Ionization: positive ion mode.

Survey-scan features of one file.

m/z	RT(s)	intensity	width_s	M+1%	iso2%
142.961	7	1.7e1	8	-	-
186.954	9	2.6e1	3	-	-
135.946	9	1.5e1	6	-	-
145.931	16	4.1e1	7	-	-
135.947	17	1.5e1	3	-	-
139.968	17	1.5e1	4	-	-
118.942	17	1.4e1	7	-	-
112.957	17	1.3e1	8	-	-
145.931	21	2.7e1	6	-	-
113.965	21	4.9e1	15	-	-
143.955	22	2.2e1	8	-	-
117.933	23	3.1e1	4	-	-
186.959	23	2.6e1	8	-	-
117.937	25	2.5e1	3	-	-
143.958	28	2.3e1	7	-	-
107.951	28	1.4e1	5	-	-
118.939	30	1.2e1	7	-	-
186.952	33	2.3e1	6	-	-
135.944	33	1.4e1	4	-	-
143.953	37	2.3e1	9	-	-
117.935	38	2.5e1	8	-	-
135.947	38	1.6e1	3	-	-
112.959	38	1.5e1	3	-	-
159.962	38	1.5e1	8	-	-
158.957	39	6.4e1	4	-	-
135.940	39	1.4e1	3	-	-
128.953	40	3.3e1	4	-	-
113.968	40	3.4e1	3	-	-
186.958	40	2.3e1	7	-	-
146.166	41	4.4e1	4	-	-
414.880	42	7.3e1	3	-	-
524.899	42	6.2e1	3	-	-
526.899	42	6.1e1	4	-	-
441.878	42	5.0e1	3	-	-
496.906	42	4.4e1	3	-	-
105.003	42	3.5e1	4	-	-
481.852	42	2.3e1	3	-	-
468.911	42	1.9e1	2	-	-
110.309	42	1.6e1	2	-	-
484.827	42	1.4e1	3	-	-
296.943	43	5.1e1	4	-	-
100.024	43	5.0e1	5	-	-
525.902	43	4.4e1	3	-	-
555.845	43	4.1e1	3	-	-
610.880	43	3.9e1	3	61	-
241.999	43	3.2e1	3	-	-
116.986	43	2.7e1	5	-	-
153.028	43	2.6e1	4	-	-
272.948	43	2.5e1	4	-	-
285.886	43	1.6e1	4	-	-
149.954	43	3.6e1	3	-	-
110.263	43	3.3e1	3	-	-
203.922	43	2.2e1	4	-	-
151.951	43	2.2e1	4	-	-
240.915	43	2.0e1	4	-	-
117.944	44	3.8e1	3	-	-
132.999	44	3.3e1	4	-	-
156.014	44	2.1e1	4	-	-
1284.385	46	6.6e1	2	-	-
1384.325	47	7.3e1	2	-	-
1089.484	47	7.1e1	3	-	-
1034.506	47	4.9e1	3	-	-
1133.431	47	6.5e1	3	-	-
1007.507	47	6.4e1	2	-	-
1200.424	47	5.7e1	3	-	-
1004.513	47	5.3e1	3	-	-
1176.408	48	6.6e1	2	-	-
1036.487	48	5.4e1	3	-	-
1288.362	48	4.4e1	2	-	-
534.709	48	6.8e1	2	-	-
680.655	50	7.5e1	3	-	-
291.131	51	2.1e1	2	-	-
223.970	51	1.3e1	4	-	-
294.128	51	4.2e1	3	-	-
127.040	52	2.5e1	3	-	-
215.017	52	7.4e1	3	-	-
118.086	52	4.5e1	3	-	-
434.913	52	2.6e1	3	-	-
116.042	53	3.2e1	3	-	-
214.840	54	2.9e1	4	-	-
104.067	56	1.4e1	6	-	-
259.084	56	5.9e1	2	-	-
134.045	56	5.2e1	11	-	-
189.033	56	3.6e1	3	-	-
115.039	57	4.4e1	5	-	-
204.086	57	3.2e1	4	-	-
112.052	57	2.7e1	2	-	-
1228.373	57	2.5e1	3	-	-
261.034	57	7.2e1	9	-	-
883.246	57	6.3e1	3	69	-
432.172	57	5.3e1	4	-	-
360.151	57	5.2e1	4	-	-
1080.253	57	4.2e1	5	46	-
1054.816	57	3.4e1	3	-	-
106.052	57	2.6e1	4	-	-
1038.324	57	2.6e1	3	-	-
174.074	58	5.9e1	2	-	-
1750.538	58	5.7e1	3	-	-
441.094	58	5.4e1	4	-	-
136.059	58	4.4e1	3	-	-
1751.038	58	4.2e1	3	-	-
541.621	58	4.1e1	4	-	-
1080.268	58	3.7e1	4	-	-
370.082	58	2.4e1	3	-	-
448.167	58	5.3e1	6	-	-
477.161	58	2.1e1	7	-	-
836.127	59	5.4e1	3	-	-
265.015	59	4.5e1	8	-	-
414.042	59	4.3e1	5	-	-
1141.221	59	3.1e1	2	-	-
294.002	59	1.9e1	5	-	-
837.117	59	5.8e1	5	-	-
776.111	59	4.8e1	5	79	-
553.055	59	2.8e1	3	-	-
1216.201	59	1.4e1	4	-	-
275.991	60	6.1e1	6	-	-
775.133	60	3.2e1	4	-	-
1201.212	60	2.9e1	4	-	-
837.129	60	5.5e1	6	-	-
799.112	60	2.9e1	4	-	-
843.138	60	1.2e1	5	-	-
219.094	61	3.7e1	6	-	-
306.001	61	2.4e1	7	-	-
486.041	61	2.2e1	5	-	-
233.986	61	1.2e1	5	-	-
369.004	62	1.3e1	4	-	-
324.007	62	2.8e1	5	-	-
519.003	62	1.6e1	5	-	-
106.048	62	1.4e1	4	-	-
495.010	63	4.5e1	7	-	-
367.996	63	2.3e1	10	-	-
463.058	63	1.8e1	4	-	-
348.062	64	4.1e1	9	-	-
177.953	64	1.2e1	4	-	-
145.051	64	2.0e1	5	-	-
157.014	65	3.3e1	14	-	-
247.035	65	3.0e1	4	-	-
247.044	66	2.6e1	6	-	-
189.037	66	2.5e1	4	-	-
277.030	66	6.8e1	8	-	-
322.967	66	3.1e1	7	-	-
143.035	66	2.0e1	4	-	-
494.013	66	1.5e1	5	-	-
324.969	67	1.2e1	3	-	-
205.952	67	2.8e1	5	-	-
531.056	67	2.8e1	3	-	-
397.034	67	1.9e1	5	-	-
128.954	67	1.5e1	3	-	-
139.035	68	2.6e1	3	-	-
111.042	68	1.2e1	6	-	-
362.996	70	3.7e1	7	-	-
276.118	70	4.7e1	5	-	-
265.011	71	1.5e1	5	-	-
147.077	71	3.2e1	8	-	-
514.125	72	2.6e1	4	-	-
147.073	73	3.2e1	5	-	-
275.991	74	4.5e1	9	-	-
128.949	74	2.4e1	3	-	-
129.021	74	1.2e1	6	-	-
495.011	75	2.3e1	2	-	-
263.018	76	6.2e1	5	-	-
396.033	76	4.9e1	8	-	-
460.195	76	4.6e1	3	-	-
365.097	77	2.8e1	4	-	-
136.065	78	6.3e1	4	-	-
364.062	78	6.3e1	6	-	-
130.050	79	4.2e1	8	-	-
141.961	79	3.7e1	6	14	32
157.011	79	3.1e1	6	-	-
158.956	79	3.0e1	3	-	-
189.040	79	2.0e1	5	-	-
113.964	80	2.7e1	12	-	-
141.957	80	4.6e1	17	12	26
128.950	80	2.9e1	9	-	-
185.006	81	6.8e1	6	-	-
322.077	81	2.1e1	4	-	-
438.015	81	1.2e1	7	-	-
104.108	81	3.2e1	9	-	-
601.056	81	1.5e1	4	-	-
148.058	82	3.6e1	7	-	-
113.021	82	3.3e1	3	-	-
125.023	82	2.4e1	5	-	-
382.082	82	2.2e1	4	-	-
463.981	82	1.9e1	3	-	-
461.980	82	1.8e1	5	-	-
329.924	83	1.5e1	6	-	-
277.033	84	3.5e1	9	-	-
129.013	84	1.2e1	4	-	-
158.961	85	4.8e1	8	-	-
102.053	85	1.5e1	4	-	-
113.963	85	2.5e1	4	-	-
157.014	85	1.4e1	4	-	-
104.053	86	4.3e1	4	-	-
348.067	86	4.7e1	11	-	-
465.974	86	2.3e1	5	-	-
130.966	87	3.0e1	12	-	-
130.052	87	2.8e1	4	-	-
189.040	87	2.6e1	3	-	-
461.965	88	4.7e1	5	-	-
329.937	88	2.4e1	4	-	-
